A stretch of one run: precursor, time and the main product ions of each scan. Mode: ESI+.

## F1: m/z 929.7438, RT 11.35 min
135.003 (9), 158.963 (5), 159.962 (4), 226.915 (6), 226.953 (32), 270.968 (12), 294.939 (4), 314.995 (6), 353.130 (6), 353.157 (5), 353.226 (19), 362.910 (8), 363.012 (4), 460.944 (4), 518.940 (4), 647.407 (4), 647.443 (5), 647.484 (16), 648.432 (4), 648.469 (4), 673.446 (8), 673.500 (6), 674.500 (4), 925.709 (4), 926.741 (5), 927.679 (6), 927.744 (11), 929.749 (100)

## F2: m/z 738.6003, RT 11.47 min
135.010 (5), 158.964 (9), 162.171 (3), 226.953 (22), 270.973 (6), 329.238 (3), 367.237 (4), 599.510 (3), 600.516 (3), 669.333 (3), 670.376 (3), 670.423 (4), 670.457 (4), 670.606 (100), 671.452 (4), 671.617 (71), 672.610 (13), 673.619 (3), 735.601 (4), 736.527 (3)

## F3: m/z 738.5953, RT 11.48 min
158.958 (4), 200.946 (2), 226.901 (3), 226.955 (15), 265.962 (3), 270.979 (6), 287.238 (2), 313.266 (3), 325.204 (2), 329.241 (2), 362.923 (3), 367.238 (5), 599.492 (3), 641.496 (2), 670.360 (4), 670.408 (4), 670.491 (8), 670.610 (100), 671.414 (2), 671.608 (50), 672.609 (13), 673.638 (3), 735.589 (6), 736.594 (3)

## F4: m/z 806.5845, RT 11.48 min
146.981 (11), 158.961 (7), 158.995 (4), 184.029 (4), 184.075 (9), 216.956 (4), 226.954 (27), 270.972 (4), 294.932 (4), 315.006 (4), 362.929 (10), 398.096 (4), 470.912 (4), 670.405 (4), 670.461 (6), 670.609 (100), 671.523 (9), 671.612 (64), 672.616 (12)

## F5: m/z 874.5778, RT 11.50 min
135.007 (6), 146.984 (4), 158.963 (71), 173.127 (5), 200.954 (6), 226.950 (100), 252.886 (4), 265.970 (5), 270.979 (10), 362.927 (5), 430.882 (6), 430.915 (6), 464.689 (4), 597.387 (4), 670.593 (18), 671.526 (4), 671.606 (10), 870.701 (5)

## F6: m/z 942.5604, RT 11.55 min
134.988 (6), 158.965 (24), 200.961 (5), 226.952 (100), 227.956 (8), 265.971 (4), 294.935 (13), 312.035 (5), 313.246 (4), 362.847 (6), 362.912 (11), 367.195 (5), 367.258 (6), 420.885 (4), 430.880 (6), 599.500 (4), 634.869 (7), 670.611 (16), 671.560 (4), 671.608 (10), 771.563 (5), 940.747 (6)

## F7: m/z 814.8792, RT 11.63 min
135.004 (30), 168.070 (5), 200.913 (4), 200.948 (11), 202.987 (5), 226.951 (35), 244.947 (4), 245.118 (4), 269.987 (5), 270.979 (100), 271.978 (7), 272.958 (5), 294.940 (4), 336.898 (4), 362.924 (9), 404.912 (5), 406.953 (5), 430.895 (5), 430.937 (5), 441.242 (4), 472.922 (4), 474.947 (13), 475.951 (5), 542.901 (4)

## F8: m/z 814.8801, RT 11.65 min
135.003 (38), 158.964 (14), 164.995 (6), 176.028 (4), 200.912 (6), 200.950 (18), 226.952 (31), 269.958 (9), 269.988 (8), 270.978 (100), 294.945 (7), 336.931 (14), 338.968 (9), 362.935 (7), 404.917 (5), 406.950 (10), 408.964 (5), 472.874 (5), 474.945 (16), 498.904 (5), 629.466 (5), 811.646 (8)

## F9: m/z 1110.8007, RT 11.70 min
134.996 (5), 158.964 (21), 226.922 (9), 226.953 (69), 227.975 (5), 270.971 (6), 294.939 (8), 362.881 (6), 362.926 (37), 363.936 (14), 430.840 (9), 430.913 (100), 431.905 (6), 432.965 (6), 447.907 (5), 474.911 (7), 498.827 (8), 498.896 (36), 501.958 (6), 548.908 (6), 566.885 (25), 610.915 (6), 634.838 (12), 702.852 (20), 770.800 (8), 770.851 (6), 839.885 (6), 1015.697 (6)

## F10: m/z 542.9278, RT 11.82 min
132.988 (6), 134.019 (10), 134.971 (6), 135.003 (100), 136.005 (7), 158.958 (6), 200.953 (16), 226.953 (7), 256.242 (9), 257.254 (5), 268.955 (5), 270.974 (21), 311.293 (8), 540.532 (5)

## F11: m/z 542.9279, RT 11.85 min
134.019 (12), 135.003 (100), 200.940 (11), 200.954 (17), 202.992 (5), 204.059 (4), 226.951 (8), 256.265 (5), 270.947 (7), 270.975 (14), 311.276 (5)

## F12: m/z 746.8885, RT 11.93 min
118.068 (5), 134.973 (7), 135.002 (31), 158.964 (7), 200.951 (66), 202.981 (6), 226.920 (6), 226.952 (40), 236.933 (5), 268.952 (8), 270.014 (6), 270.933 (13), 270.977 (100), 271.972 (10), 272.956 (6), 272.981 (7), 294.940 (7), 336.919 (25), 338.946 (7), 404.920 (6), 406.960 (12), 421.202 (6), 709.383 (7)

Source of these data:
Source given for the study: animalia
Acquired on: maXis
Preparation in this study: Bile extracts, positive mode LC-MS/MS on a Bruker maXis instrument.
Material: bile
Method: positive mode LC-MS/MS, maXis
Project: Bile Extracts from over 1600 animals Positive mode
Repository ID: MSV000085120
